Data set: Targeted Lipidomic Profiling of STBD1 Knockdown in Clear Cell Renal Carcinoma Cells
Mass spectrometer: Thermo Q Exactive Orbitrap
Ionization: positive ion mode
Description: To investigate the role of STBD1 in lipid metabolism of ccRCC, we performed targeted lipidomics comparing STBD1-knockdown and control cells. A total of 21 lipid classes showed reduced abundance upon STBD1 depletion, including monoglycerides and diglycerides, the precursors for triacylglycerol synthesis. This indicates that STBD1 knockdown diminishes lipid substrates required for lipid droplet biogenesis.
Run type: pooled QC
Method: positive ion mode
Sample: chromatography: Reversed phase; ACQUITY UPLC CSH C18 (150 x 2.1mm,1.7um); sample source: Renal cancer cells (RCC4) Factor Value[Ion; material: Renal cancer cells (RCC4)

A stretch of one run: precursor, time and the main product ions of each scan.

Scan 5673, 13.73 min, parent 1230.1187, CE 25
192.0225(2) 275.9519(2) 605.5482(38) 647.5597(100) 647.6702(5) 867.2407(3) 914.1765(2)

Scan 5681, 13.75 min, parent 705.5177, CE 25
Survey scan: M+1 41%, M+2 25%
80.9486(100) 95.2654(1) 97.4794(3) 97.4859(3) 136.7970(1) 157.5817(1) 177.3836(1) 184.0738(1) 647.5616(17)

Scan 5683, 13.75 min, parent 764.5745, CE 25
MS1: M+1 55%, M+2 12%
89.9336(1) 90.9472(1) 102.1283(100) 184.0742(2) 224.9152(1) 608.0973(1) 648.5655(2)

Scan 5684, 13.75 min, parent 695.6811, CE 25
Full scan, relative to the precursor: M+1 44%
166.7900(2) 231.2384(2) 290.9087(2) 338.1999(2) 358.2344(2) 360.4095(2) 487.4840(2) 547.0887(2) 695.6810(100)

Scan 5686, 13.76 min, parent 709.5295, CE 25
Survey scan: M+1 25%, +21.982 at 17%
82.9458(16) 166.1729(6) 323.2270(16) 341.2366(100) 349.7128(6) 359.2467(16) 372.0119(7) 383.2795(6) 397.2625(16) 466.0212(6) 533.4954(8) 608.3951(7) 623.2221(6) 663.5267(34)

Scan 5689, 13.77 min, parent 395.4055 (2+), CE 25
97.4847(2) 123.0920(3) 288.0299(2) 337.8496(7) 358.3651(3) 372.8737(2) 386.8189(2) 386.8920(100) 387.3935(27) 387.4405(2) 395.4051(91) 522.5965(5) 715.7111(2) 732.7432(6)

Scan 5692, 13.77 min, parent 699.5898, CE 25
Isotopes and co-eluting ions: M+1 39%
75.0716(2) 96.0559(2) 230.9587(2) 345.2392(3) 430.9415(2) 699.5889(100)

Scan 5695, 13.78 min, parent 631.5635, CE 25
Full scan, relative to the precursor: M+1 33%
79.2640(3) 83.2788(3) 97.4812(7) 107.7771(3) 127.7007(3) 145.0486(3) 163.4616(3) 170.3217(3) 172.8695(3) 631.5638(100)

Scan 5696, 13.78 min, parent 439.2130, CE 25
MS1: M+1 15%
88.1127(39) 95.0109(9) 102.1282(100)

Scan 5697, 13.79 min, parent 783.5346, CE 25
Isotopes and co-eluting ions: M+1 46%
90.9772(15) 146.9822(16) 424.1956(16) 647.5604(100)

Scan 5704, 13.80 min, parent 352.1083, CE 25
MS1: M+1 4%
87.1480(6) 97.4840(16) 102.1282(100) 131.5748(5)

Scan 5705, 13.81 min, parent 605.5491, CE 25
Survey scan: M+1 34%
77.0817(3) 208.7768(3) 303.1888(4) 605.5486(100)

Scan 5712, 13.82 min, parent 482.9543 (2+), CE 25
84.0814(2) 91.7454(1) 91.7518(6) 91.8634(2) 140.1435(65) 141.1474(3) 413.3853(5) 413.8875(1) 426.3932(4) 482.9540(42) 783.7207(3) 825.7643(100) 825.8868(2) 826.7668(30)

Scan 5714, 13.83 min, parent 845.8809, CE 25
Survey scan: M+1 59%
93.9805(2) 93.9871(5) 184.0737(12) 185.0768(2) 306.2796(16) 324.2890(9) 343.9466(1) 488.1000(1) 522.5975(18) 558.7321(1) 798.5439(1) 827.8803(1) 840.0192(1) 845.8799(100)

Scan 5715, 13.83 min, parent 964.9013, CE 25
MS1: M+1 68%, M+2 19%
84.0814(2) 86.0973(2) 97.1164(2) 140.1435(57) 164.9989(2) 240.9510(2) 301.0421(2) 720.0417(2) 825.7649(44) 851.7567(2) 964.9003(100)

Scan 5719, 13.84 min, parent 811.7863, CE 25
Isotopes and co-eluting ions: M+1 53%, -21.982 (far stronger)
184.0738(3) 205.8782(2) 225.9792(2) 314.0789(2) 315.3883(1) 323.9415(2) 520.8342(2) 546.9928(2) 648.6319(2) 811.7850(100)

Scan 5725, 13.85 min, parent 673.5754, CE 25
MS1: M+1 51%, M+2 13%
89.0607(78) 126.0582(79) 258.1771(74) 299.9022(79) 397.3067(100) 421.7569(78) 603.1694(83)

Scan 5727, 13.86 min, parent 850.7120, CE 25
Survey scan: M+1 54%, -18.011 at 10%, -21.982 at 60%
78.9013(1) 184.0737(12) 261.2403(1) 461.1055(1) 730.3375(1) 850.7117(100)

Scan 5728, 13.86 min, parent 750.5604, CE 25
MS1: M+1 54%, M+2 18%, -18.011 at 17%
88.1127(100) 101.1150(4) 129.8484(4) 194.0256(4) 386.3451(4) 392.2182(5) 537.4269(5) 592.0151(4)

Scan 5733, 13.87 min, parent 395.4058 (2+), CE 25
97.4806(3) 123.0918(3) 337.8498(7) 358.3608(2) 372.8779(2) 386.8920(100) 387.3938(31) 395.4056(87) 454.0768(2) 522.5986(4) 565.6349(2) 714.7404(2) 715.7247(2) 732.7441(5)

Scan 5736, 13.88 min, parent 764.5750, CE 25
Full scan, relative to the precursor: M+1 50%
102.1282(100) 382.2766(2) 589.0977(2) 696.1663(2)

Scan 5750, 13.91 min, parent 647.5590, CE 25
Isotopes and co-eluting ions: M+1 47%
120.0681(7) 383.7998(8) 580.3395(8) 596.2562(8) 647.5556(100)

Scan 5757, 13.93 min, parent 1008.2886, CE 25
97.4819(100) 112.0167(13) 171.7232(16) 206.4035(17) 308.2953(48) 946.8972(21)

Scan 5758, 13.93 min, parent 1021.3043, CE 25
97.4779(44) 97.4845(100) 122.4484(30) 286.5052(30) 424.8122(31) 1004.8358(32)

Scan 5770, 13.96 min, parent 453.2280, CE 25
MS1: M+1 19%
102.1282(100) 141.8170(3) 225.7903(3) 230.0288(4) 321.8982(3) 382.4271(3)

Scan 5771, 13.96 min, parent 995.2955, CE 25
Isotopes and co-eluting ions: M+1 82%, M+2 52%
78.7679(36) 81.1307(41) 82.6378(42) 93.6511(34) 97.4826(100) 106.6078(35) 121.7067(35) 222.4208(33) 225.8705(37) 239.0942(70) 243.1263(37)

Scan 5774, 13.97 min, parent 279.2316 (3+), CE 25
80.9486(63) 81.0707(21) 95.0862(15) 97.4805(11) 119.0859(12) 121.1016(20) 149.0235(10) 181.1601(10) 206.6678(10) 243.2115(13) 261.2214(24) 279.2319(100) 561.5759(10) 720.4838(10)

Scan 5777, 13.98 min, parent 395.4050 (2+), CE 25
97.4805(9) 123.0920(5) 168.1140(2) 180.1507(2) 230.0395(2) 238.4300(2) 337.8505(11) 358.3610(2) 386.8919(100) 387.3938(23) 395.4052(87) 522.5966(4) 715.7134(2) 732.7408(4)

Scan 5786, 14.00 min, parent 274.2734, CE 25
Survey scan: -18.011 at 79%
204.7955(2) 274.2742(100)

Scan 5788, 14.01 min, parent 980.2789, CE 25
91.0580(17) 149.0450(20) 167.0555(31) 221.0844(19) 225.0430(30) 239.0950(59) 281.0512(10) 285.0099(17) 299.0618(100) 344.9768(10) 355.0700(62) 359.0285(69) 415.0366(21) 429.0891(32)
